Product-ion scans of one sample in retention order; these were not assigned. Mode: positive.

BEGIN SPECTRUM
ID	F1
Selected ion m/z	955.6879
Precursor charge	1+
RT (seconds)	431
(955.6852, 1000)
(658.5054, 39)
(624.5120, 30)
(620.4701, 94)
(604.5334, 40)
(597.4780, 63)
(577.5177, 45)
(255.2151, 33)
(163.1445, 60)
(88.1086, 156)
END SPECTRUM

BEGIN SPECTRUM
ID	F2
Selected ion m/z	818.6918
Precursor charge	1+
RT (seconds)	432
(186.0783, 209)
(185.0739, 115)
(184.0725, 1000)
(104.1037, 164)
(87.0443, 53)
END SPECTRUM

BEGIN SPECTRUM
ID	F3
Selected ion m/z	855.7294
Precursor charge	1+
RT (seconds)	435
(855.7264, 214)
(796.6267, 44)
(796.4996, 52)
(671.5759, 85)
(657.6404, 41)
(599.5018, 48)
(598.4976, 33)
(573.4976, 47)
(572.4763, 52)
(560.4884, 25)
(269.1907, 90)
(184.0729, 1000)
(148.1199, 121)
END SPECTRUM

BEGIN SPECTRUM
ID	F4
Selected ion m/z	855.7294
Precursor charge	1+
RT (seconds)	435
(855.7285, 1000)
(837.6824, 162)
(694.6753, 310)
(657.6315, 93)
(561.4797, 409)
(559.4217, 79)
(398.3925, 202)
(397.3833, 139)
(303.2276, 41)
(184.0738, 784)
(164.9568, 189)
END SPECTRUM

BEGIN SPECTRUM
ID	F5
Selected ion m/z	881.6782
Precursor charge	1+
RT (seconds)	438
(863.7061, 315)
(608.4996, 572)
(604.5065, 665)
(601.4893, 945)
(495.4424, 533)
(274.1916, 1000)
(261.2132, 497)
(175.1491, 469)
END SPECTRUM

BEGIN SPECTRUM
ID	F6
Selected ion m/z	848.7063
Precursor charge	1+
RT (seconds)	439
(848.6979, 1000)
(831.6967, 65)
(831.6484, 110)
(589.4797, 190)
(577.4819, 96)
(272.3196, 156)
(267.2110, 86)
(213.1439, 51)
END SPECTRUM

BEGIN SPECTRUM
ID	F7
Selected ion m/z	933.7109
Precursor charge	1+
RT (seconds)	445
(851.6941, 324)
(635.5216, 192)
(580.5469, 451)
(466.3342, 138)
(421.3053, 318)
(313.2738, 343)
(270.3150, 644)
(185.1353, 1000)
END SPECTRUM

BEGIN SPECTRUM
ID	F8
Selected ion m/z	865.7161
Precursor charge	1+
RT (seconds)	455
(849.7075, 276)
(617.5257, 178)
(592.4963, 606)
(579.5367, 565)
(575.5015, 571)
(573.4839, 339)
(571.4709, 223)
(567.4414, 587)
(547.4710, 938)
(545.4656, 174)
(539.5392, 321)
(527.4058, 1000)
(521.4542, 354)
(285.2407, 201)
END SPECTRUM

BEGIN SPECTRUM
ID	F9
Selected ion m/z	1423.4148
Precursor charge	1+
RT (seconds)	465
(651.1409, 73)
(577.1249, 147)
(503.1054, 383)
(429.0872, 630)
(415.0210, 96)
(400.9888, 68)
(369.1203, 178)
(356.0811, 20)
(355.0695, 1000)
(341.0165, 252)
(295.1013, 76)
(281.0500, 390)
(221.0842, 475)
(208.0672, 56)
(207.0285, 227)
(147.0632, 179)
END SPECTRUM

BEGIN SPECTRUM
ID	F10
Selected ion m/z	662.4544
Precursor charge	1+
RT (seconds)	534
(645.4646, 267)
(627.5341, 224)
(607.3873, 364)
(551.3263, 1000)
(439.2178, 161)
(184.0393, 737)
END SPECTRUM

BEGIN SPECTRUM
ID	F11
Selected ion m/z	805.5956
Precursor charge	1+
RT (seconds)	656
(805.6021, 450)
(184.0728, 1000)
END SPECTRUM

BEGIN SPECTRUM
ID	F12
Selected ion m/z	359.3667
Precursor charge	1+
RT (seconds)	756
(268.3004, 354)
(119.0850, 39)
(91.0541, 1000)
END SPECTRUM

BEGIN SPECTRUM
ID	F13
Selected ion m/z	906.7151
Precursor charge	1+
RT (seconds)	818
(809.4704, 60)
(767.0074, 146)
(592.8984, 111)
(434.0071, 49)
(388.3914, 621)
(360.3617, 1000)
(244.9523, 86)
(146.9827, 121)
END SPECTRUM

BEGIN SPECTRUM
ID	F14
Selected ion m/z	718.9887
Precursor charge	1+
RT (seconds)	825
(637.3594, 25)
(515.0106, 254)
(433.0023, 342)
(308.9574, 79)
(284.9660, 29)
(269.9995, 38)
(268.9976, 1000)
(186.9929, 374)
(104.9916, 65)
END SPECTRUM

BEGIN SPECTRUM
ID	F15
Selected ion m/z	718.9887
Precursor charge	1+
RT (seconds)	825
(597.0057, 152)
(577.9744, 45)
(554.9398, 29)
(515.0071, 1000)
(433.8547, 44)
(433.0050, 303)
(388.3911, 24)
(268.9966, 623)
(244.0547, 58)
(186.9914, 125)
END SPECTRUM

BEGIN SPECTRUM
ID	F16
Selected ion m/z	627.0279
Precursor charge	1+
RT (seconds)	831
(574.9390, 92)
(512.9342, 140)
(494.9561, 75)
(463.1810, 337)
(410.9317, 50)
(299.0079, 1000)
(271.9705, 142)
(268.9994, 141)
(249.9543, 109)
(246.9535, 273)
(244.9410, 190)
(229.9829, 310)
(217.0052, 277)
(188.9977, 160)
(186.9923, 125)
(135.0034, 197)
END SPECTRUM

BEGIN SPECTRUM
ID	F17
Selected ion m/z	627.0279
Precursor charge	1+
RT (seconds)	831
(545.0165, 419)
(529.0299, 193)
(492.9614, 282)
(491.9709, 45)
(463.0148, 228)
(410.9588, 223)
(299.0073, 1000)
(296.9720, 153)
(268.9900, 231)
(135.0021, 142)
END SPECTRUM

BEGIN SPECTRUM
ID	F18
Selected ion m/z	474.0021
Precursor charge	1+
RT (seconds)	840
(311.0827, 27)
(284.9739, 187)
(228.9833, 1000)
(64.9770, 136)
END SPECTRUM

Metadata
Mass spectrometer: 6560 Q-TOF LC/MS
Study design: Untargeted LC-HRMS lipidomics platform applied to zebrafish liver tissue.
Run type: pooled QC
Title: Lipidomics of zebrafish liver tissues
Repository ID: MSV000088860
